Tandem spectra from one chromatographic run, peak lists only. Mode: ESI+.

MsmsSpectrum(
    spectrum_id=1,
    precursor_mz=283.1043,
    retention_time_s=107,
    msms=[(84.959, 10), (283.105, 100)]
)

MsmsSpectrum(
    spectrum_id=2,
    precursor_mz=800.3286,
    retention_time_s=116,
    msms=[(280.097, 100), (281.098, 10), (283.105, 7), (345.077, 14), (363.087, 6), (410.154, 10), (410.656, 5), (540.212, 23), (540.712, 15), (541.213, 5), (605.190, 4)]
)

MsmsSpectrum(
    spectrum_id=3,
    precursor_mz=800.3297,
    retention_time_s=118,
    msms=[(261.122, 2), (280.097, 100), (281.101, 5), (283.105, 5), (345.076, 4), (410.154, 9), (410.658, 4), (540.214, 21), (540.714, 15), (541.217, 5), (541.719, 2)]
)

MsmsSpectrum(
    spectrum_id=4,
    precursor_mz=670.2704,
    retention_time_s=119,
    msms=[(261.125, 4), (280.097, 100), (281.100, 7), (410.154, 25), (410.655, 9), (411.158, 4), (540.212, 8)]
)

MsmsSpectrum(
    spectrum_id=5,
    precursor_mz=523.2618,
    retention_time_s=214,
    msms=[(233.126, 21), (234.129, 6), (267.077, 5), (313.126, 100), (314.130, 17), (331.139, 10)]
)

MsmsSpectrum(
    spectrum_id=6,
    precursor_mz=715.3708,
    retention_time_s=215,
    msms=[(84.959, 5), (249.092, 7), (295.097, 99), (296.099, 14), (313.107, 100), (314.111, 13), (331.117, 49), (505.233, 60), (506.234, 17), (523.244, 20), (524.245, 5)]
)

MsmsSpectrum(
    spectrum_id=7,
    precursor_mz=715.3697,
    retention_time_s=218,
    msms=[(84.959, 6), (249.092, 6), (267.101, 5), (295.096, 100), (296.099, 12), (313.107, 97), (314.109, 10), (331.118, 46), (332.121, 7), (505.232, 70), (506.234, 19), (507.237, 4), (523.244, 21), (524.249, 7)]
)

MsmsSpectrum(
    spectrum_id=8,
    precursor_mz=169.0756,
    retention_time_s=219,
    msms=[(115.054, 18), (169.076, 100)]
)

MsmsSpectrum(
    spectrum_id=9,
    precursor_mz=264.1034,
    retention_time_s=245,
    msms=[(91.054, 21), (219.090, 100), (262.098, 36)]
)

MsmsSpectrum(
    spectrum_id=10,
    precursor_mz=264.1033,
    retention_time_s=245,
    msms=[(219.092, 100), (220.095, 17), (247.086, 23), (262.099, 36)]
)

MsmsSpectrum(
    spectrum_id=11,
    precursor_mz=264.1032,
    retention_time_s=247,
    msms=[(91.054, 12), (120.046, 11), (219.091, 100), (220.096, 20), (247.086, 23), (262.097, 33)]
)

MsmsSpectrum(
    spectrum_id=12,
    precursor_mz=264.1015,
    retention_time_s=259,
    msms=[(91.054, 28), (217.077, 41), (219.091, 89), (247.087, 27), (262.097, 100)]
)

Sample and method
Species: Burkholderia
Acquired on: impact
Preparation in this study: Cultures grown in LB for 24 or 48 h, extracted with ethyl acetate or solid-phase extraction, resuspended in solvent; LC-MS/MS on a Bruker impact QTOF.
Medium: LB
Time: 24 h
Extract: ethyl acetate
Title: Burkholderia trimethoprim LB
Repository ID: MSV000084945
